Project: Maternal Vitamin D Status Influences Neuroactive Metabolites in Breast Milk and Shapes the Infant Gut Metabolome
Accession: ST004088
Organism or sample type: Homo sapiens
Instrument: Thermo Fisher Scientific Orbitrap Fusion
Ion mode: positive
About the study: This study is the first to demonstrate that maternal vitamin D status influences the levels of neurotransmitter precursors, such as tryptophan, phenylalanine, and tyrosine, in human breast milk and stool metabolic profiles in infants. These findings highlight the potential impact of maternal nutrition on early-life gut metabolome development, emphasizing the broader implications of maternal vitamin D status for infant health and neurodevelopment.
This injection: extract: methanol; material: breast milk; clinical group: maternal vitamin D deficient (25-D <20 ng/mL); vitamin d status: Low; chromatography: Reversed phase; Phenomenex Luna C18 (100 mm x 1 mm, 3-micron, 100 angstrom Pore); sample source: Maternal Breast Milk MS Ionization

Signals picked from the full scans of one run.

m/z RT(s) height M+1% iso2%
371.340 1041 2.1e4 - -
372.304 1041 1.8e4 - -
211.133 1041 1.7e4 - -
227.983 1044 3.0e4 - -
329.092 1044 2.4e4 - -
129.055 1046 9.7e4 - -
198.185 1046 1.4e4 - -
229.068 1047 1.3e4 - -
279.093 1048 4.3e4 - -
146.060 1048 1.3e4 - -
345.154 1048 1.2e4 - -
390.212 1049 1.7e4 - -
362.181 1049 1.5e4 - -
372.304 1051 1.4e4 - -
129.055 1052 9.8e4 - -
426.306 1053 1.6e4 - -
371.301 1054 6.9e4 - -
431.261 1054 1.3e4 - -
371.264 1055 1.5e4 - -
339.113 1056 3.2e4 - -
180.081 1056 1.3e4 - -
195.088 1056 1.2e5 - -
129.055 1056 1.0e5 - -
176.118 1056 8.7e4 13 -
340.121 1056 1.9e4 - -
409.279 1056 1.8e4 - -
342.121 1057 2.6e4 - -
293.109 1057 1.8e4 - -
371.301 1058 5.2e4 - -
112.520 1060 1.3e4 - -
371.343 1061 1.4e4 - -
129.055 1062 1.1e5 - -
187.960 1062 2.5e4 24 -
314.000 1063 1.6e4 - -
167.982 1064 1.4e4 - -
201.976 1064 1.7e4 - -
225.060 1064 1.6e4 - -
371.368 1065 1.5e4 - -
100.510 1066 6.7e4 - -
371.301 1066 6.2e4 27 -
371.263 1067 1.6e4 - -
295.253 1068 5.1e4 22 -
545.978 1068 1.3e4 - -
129.055 1068 1.1e5 - -
289.216 1068 2.1e4 - -
371.366 1069 1.6e4 - -
169.122 1070 1.3e4 - -
187.957 1071 1.4e4 - -
285.066 1071 1.3e4 - -
371.301 1072 6.4e4 - -
255.159 1073 2.0e4 - -
129.055 1073 1.0e5 - -
371.266 1075 1.2e4 - -
294.264 1077 6.0e4 19 -
160.984 1078 1.2e4 - -
271.188 1079 8.2e4 15 -
225.196 1079 1.9e4 - -
282.910 1079 1.2e4 - -
129.055 1080 1.0e5 - -
172.170 1080 3.4e4 - -
225.149 1081 4.1e4 - -
216.138 1082 2.7e4 - -
147.065 1082 8.2e4 9 10
371.301 1082 6.3e4 27 -
129.070 1082 1.8e4 - -
297.242 1085 2.6e4 - -
201.976 1085 1.7e4 - -
279.232 1085 1.7e4 - -
307.227 1087 1.9e4 - -
371.300 1087 6.0e4 - -
371.262 1087 1.7e4 - -
333.263 1088 4.3e4 24 -
371.341 1088 1.5e4 - -
143.981 1091 1.8e4 - -
129.055 1091 1.1e5 - -
371.226 1091 1.7e4 - -
112.520 1091 1.3e4 - -
161.096 1092 1.4e4 - -
186.185 1094 1.9e4 - -
372.304 1094 1.6e4 - -
201.976 1094 1.4e4 - -
129.055 1095 1.1e5 - -
371.335 1096 4.0e4 - -
225.112 1096 1.4e4 - -
371.301 1098 6.5e4 - -
190.134 1099 8.4e4 14 -
389.345 1100 2.3e4 - -
335.048 1100 1.4e4 - -
257.071 1101 8.1e4 - -
384.178 1101 5.4e4 13 -
167.013 1101 2.3e4 - -
125.986 1101 1.9e4 - -
176.952 1102 1.6e4 - -
381.180 1103 1.9e4 - -
326.092 1103 1.8e4 - -
283.095 1104 8.9e4 16 46
295.227 1104 3.1e4 25 -
283.070 1104 2.1e4 - -
281.095 1104 2.0e4 - -
258.074 1104 1.3e4 - -
409.271 1104 2.4e4 - -
371.367 1104 1.4e4 - -
145.101 1107 1.6e4 - -
153.127 1107 1.5e4 - -
226.123 1108 2.5e4 - -
213.149 1109 1.3e4 - -
371.301 1110 5.7e4 24 -
371.331 1111 6.3e4 - -
112.520 1111 1.2e4 - -
139.018 1111 2.6e4 - -
204.967 1112 3.1e4 - -
141.983 1113 1.0e5 - -
172.170 1113 2.2e4 - -
243.084 1113 1.7e4 - -
371.363 1113 1.3e4 - -
313.237 1116 4.4e4 20 -
371.266 1116 1.3e4 - -
331.248 1117 5.7e4 24 -
150.027 1117 1.2e4 - -
129.055 1118 1.0e5 - -
371.301 1118 7.3e4 27 -
371.293 1118 1.8e4 - -
198.185 1118 2.7e4 - -
129.055 1120 1.0e5 - -
368.019 1121 1.5e4 - -
147.065 1121 8.1e4 - -
177.055 1121 7.0e4 - -
223.096 1121 4.9e4 - -
181.038 1121 1.2e4 - -
191.137 1128 2.3e4 - -
309.170 1128 1.6e4 - -
372.304 1129 1.5e4 - -
215.978 1131 1.8e4 - -
249.185 1132 1.8e4 - -
129.055 1133 1.1e5 - -
371.301 1133 6.4e4 24 -
251.201 1135 3.5e4 - -
371.300 1135 5.9e4 - -
371.366 1135 1.4e4 - -
100.014 1135 1.3e4 - -
410.102 1137 1.4e4 - -
179.143 1137 1.2e4 - -
200.972 1138 4.3e4 - -
371.292 1138 1.3e4 - -
333.167 1138 1.2e4 - -
129.055 1139 1.1e5 - -
372.304 1140 1.5e4 - -
112.520 1140 1.2e4 - -
179.107 1141 4.5e4 - -
371.263 1141 1.7e4 - -
371.329 1142 7.6e4 - -
174.992 1142 1.4e4 - -
251.000 1143 9.5e4 - -
471.930 1143 1.9e4 - -
129.055 1143 1.1e5 - -
372.066 1143 6.9e4 - -
374.063 1143 6.2e4 11 34
233.992 1143 2.4e4 - -
350.987 1143 1.5e4 - -
234.991 1143 1.4e4 - -
371.329 1144 6.3e4 - -
252.997 1144 5.5e4 10 22
232.994 1144 2.0e4 - -
473.927 1144 1.8e4 - -
371.301 1145 5.2e4 33 -
348.990 1145 1.3e4 - -
178.991 1146 1.6e4 - -
129.055 1146 1.1e5 - -
252.123 1146 4.4e4 15 -
201.976 1147 1.3e4 - -
341.128 1150 1.3e4 - -
371.366 1151 1.4e4 - -
371.329 1152 6.4e4 - -
377.256 1153 2.9e4 - -
588.397 1153 1.3e4 - -
376.273 1154 5.2e4 - -
444.296 1154 4.2e4 30 -
207.607 1154 2.3e4 - -
350.117 1154 2.1e4 - -
393.269 1154 1.5e4 - -
239.103 1154 1.6e4 - -
493.186 1154 1.3e4 - -
463.327 1155 2.5e4 32 -
235.602 1155 9.3e4 - -
257.620 1155 5.8e4 35 -
405.217 1155 3.3e4 49 -
402.715 1155 2.8e4 - -
228.622 1155 2.5e4 - -
371.262 1155 1.2e4 - -
238.104 1156 8.1e4 30 -
348.122 1156 4.9e4 - -
403.218 1156 3.5e4 50 -
215.593 1156 1.9e4 - -
246.112 1156 1.6e4 31 -
254.118 1156 1.3e4 - -
404.219 1156 8.2e4 49 -
395.233 1156 3.8e4 58 -
258.617 1156 2.4e4 - -
401.747 1156 1.9e4 43 -
591.844 1156 1.3e4 - -
